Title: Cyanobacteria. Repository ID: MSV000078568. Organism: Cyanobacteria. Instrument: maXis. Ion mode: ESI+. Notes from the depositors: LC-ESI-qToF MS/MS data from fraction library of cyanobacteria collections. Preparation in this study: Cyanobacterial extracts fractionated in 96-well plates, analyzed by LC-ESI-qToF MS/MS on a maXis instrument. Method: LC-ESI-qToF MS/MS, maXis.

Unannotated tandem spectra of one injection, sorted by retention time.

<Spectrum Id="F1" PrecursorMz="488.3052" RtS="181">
<mz>413.266 193.123 265.137 470.284 374.140 359.752 288.926 486.488 156.946 273.152 384.731 457.559 486.199 477.100 485.235 415.269 485.790 237.062 293.095 401.107 450.755 476.283 242.914 394.178 406.258 473.230 208.982 354.839 225.151 375.172 247.051 383.047 465.993 425.175 198.107 368.097</mz>
<rel_int>999 700 612 489 483 448 394 367 360 360 360 347 347 340 340 333 333 326 326 326 326 319 313 313 313 313 306 306 299 299 292 292 292 285 279 279</rel_int>
</Spectrum>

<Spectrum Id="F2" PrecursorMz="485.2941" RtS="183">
<mz>470.288 413.259 405.119 151.109 180.111 105.068 248.141 297.185 296.235 159.122 213.160 405.174 424.736 306.172 135.076 96.082 163.053 332.874 409.179 437.243 345.128 393.194 402.232 412.285 419.196 483.230 123.048 309.182 231.060 367.056 407.125 414.280 455.178 151.075 234.074 278.942</mz>
<rel_int>999 860 343 337 283 277 277 277 271 259 259 259 259 253 247 241 241 241 241 241 235 235 235 235 235 235 229 229 223 223 223 223 223 217 217 217</rel_int>
</Spectrum>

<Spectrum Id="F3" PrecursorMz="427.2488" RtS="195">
<mz>247.128 203.102 248.135 204.107 372.137 289.122 273.175 157.030 402.124 221.116 247.032 249.140 205.113 278.039 201.133 123.043 202.960 427.245 161.054 265.144 391.688 425.155 191.045 60.946 248.091 381.906 327.190 165.128 372.033 198.076 248.064 331.076</mz>
<rel_int>999 235 171 130 92 90 89 87 82 76 76 75 70 70 69 67 66 66 64 64 64 64 63 60 60 60 58 57 57 53 53 53</rel_int>
</Spectrum>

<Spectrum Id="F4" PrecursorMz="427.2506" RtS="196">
<mz>247.130 249.149 248.132 203.103 367.132 248.090 350.022 95.047 250.176 304.836 237.148 263.137 425.208 226.958 140.953 224.924 231.060 297.133 336.913 165.129 251.147 309.105 265.140 404.014 314.210 245.112 409.200 425.243</mz>
<rel_int>999 136 131 115 86 83 78 73 71 70 66 66 66 65 63 62 62 62 62 60 60 60 58 58 57 55 45 39</rel_int>
</Spectrum>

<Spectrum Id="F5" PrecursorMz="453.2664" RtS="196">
<mz>273.144 274.147 376.175 221.113 203.101 349.151 205.118 259.203 382.443 275.147 379.894 433.845 451.238 193.086 331.104 450.244 125.067 341.668 221.078 171.996 275.086 276.104 199.111 233.156 292.155 312.948 283.156</mz>
<rel_int>999 344 103 94 86 76 73 72 72 70 70 67 67 65 62 62 61 61 59 58 58 58 56 56 56 56 55</rel_int>
</Spectrum>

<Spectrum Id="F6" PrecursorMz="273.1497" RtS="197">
<mz>271.185 271.134 271.113 242.145 163.152 203.105 202.986 195.135 239.104 228.117 105.005 112.987 248.115 156.034 172.939 263.114 249.931 257.188 163.108 195.950 255.133 105.072 178.137 215.067 185.129 190.890 191.108 194.990 195.098 234.950 256.139</mz>
<rel_int>999 344 230 172 158 150 147 144 144 141 133 130 128 122 122 122 117 114 105 105 105 103 103 100 97 97 97 97 97 94 89</rel_int>
</Spectrum>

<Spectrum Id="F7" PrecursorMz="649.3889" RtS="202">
<mz>232.166 303.206 369.156 269.105 483.946 148.069 502.826 505.852 149.056 436.012 176.100 304.214 308.157 634.266 178.121 306.218 438.885 445.216 606.747 294.942 550.953 233.080 308.905 337.173 413.191 555.137 355.193 469.225 554.247 563.762 226.949 368.149 370.165 385.997 497.836 194.163</mz>
<rel_int>999 866 545 384 384 377 363 356 336 328 314 314 307 307 294 294 294 294 294 287 287 279 279 279 279 279 272 272 272 272 266 259 259 259 259 252</rel_int>
</Spectrum>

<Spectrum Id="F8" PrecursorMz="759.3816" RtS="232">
<mz>437.191 438.198 439.190 453.160 665.205 533.775 631.742 663.748 220.933 283.133 671.313 397.218 430.932 553.754 576.296 341.164 329.170 403.214 437.717 634.857</mz>
<rel_int>999 238 126 90 70 65 65 65 64 61 59 52 52 52 52 51 50 50 50 50</rel_int>
</Spectrum>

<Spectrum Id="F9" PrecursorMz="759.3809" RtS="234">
<mz>437.191 438.192 439.195 440.200 757.386 461.757 359.884 220.936 511.292 635.294 364.193 421.236 612.969 701.213 402.124 452.159 269.153 330.178 435.214 461.266 756.439 346.153 395.423 628.440 303.114 438.682 441.833</mz>
<rel_int>999 343 130 46 42 41 39 38 38 38 36 36 36 36 34 34 33 32 32 32 32 31 31 30 25 22 22</rel_int>
</Spectrum>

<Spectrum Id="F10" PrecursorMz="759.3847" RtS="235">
<mz>437.190 438.193 339.083 439.200 290.108 541.788 757.394 626.795 526.188 572.252 453.163 265.136 540.797 567.046 639.827 432.851 606.762 683.809 701.377 441.220 755.402</mz>
<rel_int>999 360 149 128 114 103 103 97 86 86 82 80 80 80 78 76 76 76 76 67 55</rel_int>
</Spectrum>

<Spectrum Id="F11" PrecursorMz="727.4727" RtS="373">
<mz>226.950 725.382 725.346 387.242 453.206 634.718 664.232 211.082 133.924 345.228 355.225 263.086 301.133 642.217 646.865 106.980 388.889 449.067 452.859 574.746 723.434 242.081 476.258 253.091 312.048 301.178 447.239 573.277 627.194 725.170</mz>
<rel_int>999 964 826 775 758 758 758 740 723 723 723 706 706 706 706 689 689 654 654 654 654 637 637 620 620 603 603 603 603 465</rel_int>
</Spectrum>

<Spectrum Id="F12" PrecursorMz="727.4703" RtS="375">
<mz>727.463 301.144 677.801 235.038 297.102 433.149 529.279 724.381 158.964 637.710 725.956 685.022 723.427 413.199 657.911 219.787 294.938 469.859 506.784 639.254 227.099 339.278 546.389 555.649 617.781 628.340 361.983 499.071 591.794 226.950 374.880 560.298 607.247 725.361 353.255 457.227</mz>
<rel_int>999 94 65 61 61 61 61 60 59 59 59 57 57 56 55 52 50 50 50 50 48 48 48 48 48 48 47 47 47 46 46 46 46 46 45 45</rel_int>
</Spectrum>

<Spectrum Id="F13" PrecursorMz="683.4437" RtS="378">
<mz>502.875 542.789 608.798 249.145 311.176 147.077 384.204 472.901 594.785 158.962 237.148 621.216 638.775 566.752 679.454 137.056 405.155 576.717 327.147 627.029 447.196 500.971</mz>
<rel_int>999 816 732 675 675 619 619 619 619 605 605 605 605 591 591 577 563 549 535 535 507 493</rel_int>
</Spectrum>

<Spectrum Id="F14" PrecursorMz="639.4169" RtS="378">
<mz>209.120 273.132 299.205 299.119 386.212 572.781 527.302 437.160 216.093 220.933 526.850 195.088 608.788 335.137 171.066 555.292 226.949 227.123 513.255</mz>
<rel_int>999 921 843 827 765 734 718 671 656 656 656 640 640 624 593 577 562 546 531</rel_int>
</Spectrum>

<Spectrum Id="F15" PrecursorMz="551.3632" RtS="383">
<mz>466.241 465.249 220.933 252.116 248.875 367.132 339.252 509.000 527.988 549.170 149.056 302.080 439.222 479.263 142.057 333.165 385.880 426.231 439.811</mz>
<rel_int>999 927 799 728 713 628 614 614 614 585 571 556 556 528 514 514 514 514 514</rel_int>
</Spectrum>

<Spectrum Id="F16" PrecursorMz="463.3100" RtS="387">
<mz>219.094 244.968 242.967 207.133 199.091 267.133 138.994 461.274 185.127 188.052 173.026 279.075 263.121 337.162 227.042 246.154 382.864 273.261 299.891 378.200 431.510 377.192 419.171</mz>
<rel_int>999 784 601 580 505 505 473 473 462 462 451 430 419 419 408 408 408 397 397 397 376 311 279</rel_int>
</Spectrum>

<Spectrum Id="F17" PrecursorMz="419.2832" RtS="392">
<mz>390.839 415.290 283.174 301.161 142.062 242.056 97.045 216.914 293.128 319.169 135.076 238.991 284.837 146.947 417.256 327.252 178.100 215.001 350.899 333.161</mz>
<rel_int>999 999 979 939 899 859 799 799 799 799 779 779 779 759 739 719 699 699 699 520</rel_int>
</Spectrum>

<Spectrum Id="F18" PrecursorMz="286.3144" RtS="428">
<mz>284.330 284.292 193.094 264.136 113.135 103.078 211.108 229.014 190.127 230.105 268.292 220.933</mz>
<rel_int>999 532 386 321 299 292 292 284 277 270 270 255</rel_int>
</Spectrum>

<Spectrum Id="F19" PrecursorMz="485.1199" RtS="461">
<mz>106.081 220.948 465.108 373.717 419.164 226.951 472.179 483.289 350.879 371.155 436.827</mz>
<rel_int>999 963 892 785 732 696 696 678 660 660 660</rel_int>
</Spectrum>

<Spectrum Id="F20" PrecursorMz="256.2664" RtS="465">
<mz>256.263 119.088 213.932 130.121 133.103 164.112 102.093 110.103 233.086 109.099 187.028 233.059</mz>
<rel_int>999 66 47 46 45 43 42 41 41 39 38 37</rel_int>
</Spectrum>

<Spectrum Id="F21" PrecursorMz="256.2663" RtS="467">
<mz>256.263 133.103 135.080 128.952 160.128 109.111 127.076 173.197 224.200 123.114 125.141 99.978 214.161 245.116 235.954 214.115 235.084 195.909 219.206 231.052 169.026 107.090 116.106 241.193 189.166</mz>
<rel_int>999 66 57 55 55 48 47 47 47 46 46 45 45 44 43 41 40 39 39 39 38 37 37 37 36</rel_int>
</Spectrum>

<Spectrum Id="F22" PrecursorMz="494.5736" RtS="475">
<mz>288.920 226.951 380.730 433.751 114.959 230.070 417.191 435.232 195.135 362.931 404.840 436.171 348.290 424.883 183.113 385.068 220.919 379.845</mz>
<rel_int>999 459 398 365 338 324 324 290 283 277 277 277 270 257 250 243 236 236</rel_int>
</Spectrum>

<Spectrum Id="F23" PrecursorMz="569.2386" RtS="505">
<mz>158.966 151.114 262.253 430.919 243.945 425.036 226.950 550.770 537.783 382.832 483.788 533.292 349.218 395.186 457.276 470.113 362.923 513.234 428.885 288.916 566.927 566.998 294.929 431.951</mz>
<rel_int>999 944 944 851 832 832 814 795 777 758 758 740 722 722 722 722 703 703 685 666 647 647 629 574</rel_int>
</Spectrum>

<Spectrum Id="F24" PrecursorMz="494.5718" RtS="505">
<mz>125.103 288.920 175.952 226.943 487.991 401.171 423.994 290.966 308.867 333.187 426.198 491.245 352.895 441.231 491.426 334.194 492.342 270.307</mz>
<rel_int>999 999 960 960 940 921 882 862 842 842 764 764 745 745 705 686 588 490</rel_int>
</Spectrum>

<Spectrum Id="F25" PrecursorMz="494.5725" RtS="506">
<mz>288.916 356.912 362.922 391.177 437.140 492.548 449.101 460.186 430.437 450.985 158.960 226.957 425.135 270.302 355.117 475.333</mz>
<rel_int>999 790 765 666 642 617 531 531 518 493 481 469 469 456 444 444</rel_int>
</Spectrum>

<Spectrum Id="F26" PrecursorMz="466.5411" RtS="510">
<mz>262.926 280.180 398.795 264.926 170.969 242.285 354.929 464.295</mz>
<rel_int>999 941 922 807 711 711 711 615</rel_int>
</Spectrum>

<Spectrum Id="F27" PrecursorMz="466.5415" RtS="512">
<mz>466.535 262.915 464.379 256.293 215.249 226.951 374.718 209.152 457.248 376.940 158.967 456.806 353.264 464.446</mz>
<rel_int>999 80 73 72 70 70 69 61 61 59 56 55 53 47</rel_int>
</Spectrum>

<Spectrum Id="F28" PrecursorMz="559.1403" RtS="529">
<mz>301.208 292.258 556.345 492.883 228.283 288.927 526.380 302.223 426.843 424.900 493.785 376.083 220.931 373.098 226.955 330.294 544.896 557.375 224.068 425.890 332.058</mz>
<rel_int>999 297 261 251 246 246 246 241 241 225 225 210 205 195 190 190 190 190 184 184 179</rel_int>
</Spectrum>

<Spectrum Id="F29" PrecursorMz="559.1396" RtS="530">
<mz>288.920 424.900 301.205 302.215 521.019 243.930 158.962 456.249 184.881 221.940 555.846 200.952 226.949 301.168 422.897 427.037 445.229 528.720 220.929 301.237 456.746 356.913 493.141</mz>
<rel_int>999 956 717 630 554 521 478 467 456 456 456 445 445 445 445 434 424 413 391 380 380 358 293</rel_int>
</Spectrum>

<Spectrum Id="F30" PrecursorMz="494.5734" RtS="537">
<mz>270.313 226.953 381.294 179.230 235.120 450.844 418.854 185.883 492.565 220.937 462.288 288.925</mz>
<rel_int>999 673 663 589 473 463 452 421 400 389 389 316</rel_int>
</Spectrum>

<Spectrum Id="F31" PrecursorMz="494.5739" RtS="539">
<mz>423.868 461.219 137.133 460.280 488.361 382.833 283.257 288.920 312.956 220.936 315.210 455.250 490.827 450.228 362.927 492.547 242.284 226.949</mz>
<rel_int>999 890 749 733 733 687 640 640 640 624 624 624 593 577 546 468 453 437</rel_int>
</Spectrum>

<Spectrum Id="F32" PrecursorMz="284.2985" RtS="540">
<mz>156.978 129.020 135.117 98.008 174.004 282.103 216.925 194.191 207.102</mz>
<rel_int>999 958 958 917 917 836 795 754 754</rel_int>
</Spectrum>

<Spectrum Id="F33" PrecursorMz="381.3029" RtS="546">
<mz>381.297 378.291 245.159 241.879 342.231 364.277 338.346 320.792 215.123 307.305</mz>
<rel_int>999 83 68 67 64 62 61 58 52 52</rel_int>
</Spectrum>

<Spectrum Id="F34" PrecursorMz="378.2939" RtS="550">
<mz>378.298 243.938 222.937 242.926 339.095 82.040</mz>
<rel_int>999 440 380 380 380 350</rel_int>
</Spectrum>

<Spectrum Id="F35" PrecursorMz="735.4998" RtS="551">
<mz>381.295 382.299 226.954 374.267 461.894 520.201 732.578 687.869 306.165 372.175 517.250 641.117 720.732 733.836 494.552 381.894</mz>
<rel_int>999 224 136 90 76 69 69 67 66 62 60 60 60 59 53 45</rel_int>
</Spectrum>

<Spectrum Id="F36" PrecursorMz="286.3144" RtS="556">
<mz>284.292 141.169 183.876 265.134 216.978 217.081 275.969 116.970 207.102 268.309 266.195 157.917 220.930</mz>
<rel_int>999 646 529 441 431 431 421 372 362 362 353 343 343</rel_int>
</Spectrum>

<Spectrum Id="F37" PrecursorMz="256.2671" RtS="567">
<mz>122.105 144.064 233.056 111.114 196.143 184.976 190.130 108.085 195.141 238.250 137.093 207.172</mz>
<rel_int>999 802 727 697 666 651 621 590 560 560 530 500</rel_int>
</Spectrum>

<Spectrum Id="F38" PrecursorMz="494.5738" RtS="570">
<mz>288.923 242.290 381.302 270.319 226.953 431.122 378.937 440.846 200.890 362.938 452.109 485.313 275.014 484.497 426.403 332.976 155.056 158.959 271.320 272.942 382.299 456.759 490.990 176.119 492.509</mz>
<rel_int>999 749 682 666 649 408 383 383 374 366 350 350 333 333 325 316 300 300 300 300 300 300 300 291 225</rel_int>
</Spectrum>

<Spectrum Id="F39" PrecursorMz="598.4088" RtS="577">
<mz>226.952 158.962 198.233 587.405 461.262 587.889 481.165 235.136 482.861 505.329 285.129 333.191 160.910 240.115 362.932 566.892 594.813 288.919 563.337 482.769 507.206 596.603 227.946 237.120 462.857 596.652</mz>
<rel_int>999 335 335 316 285 285 272 265 259 253 247 247 240 240 240 240 240 234 234 228 228 228 221 221 183 164</rel_int>
</Spectrum>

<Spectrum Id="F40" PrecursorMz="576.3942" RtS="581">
<mz>573.391 573.898 574.403 97.111 385.368 297.326 565.876 204.953 382.311 381.351 301.202 439.748 306.894 571.258 324.887 484.314 574.597 226.948 381.922 568.255 210.117 442.878 472.897 161.120 437.842</mz>
<rel_int>999 863 715 536 536 505 494 473 473 452 431 431 421 421 410 410 410 400 400 389 379 379 379 368 273</rel_int>
</Spectrum>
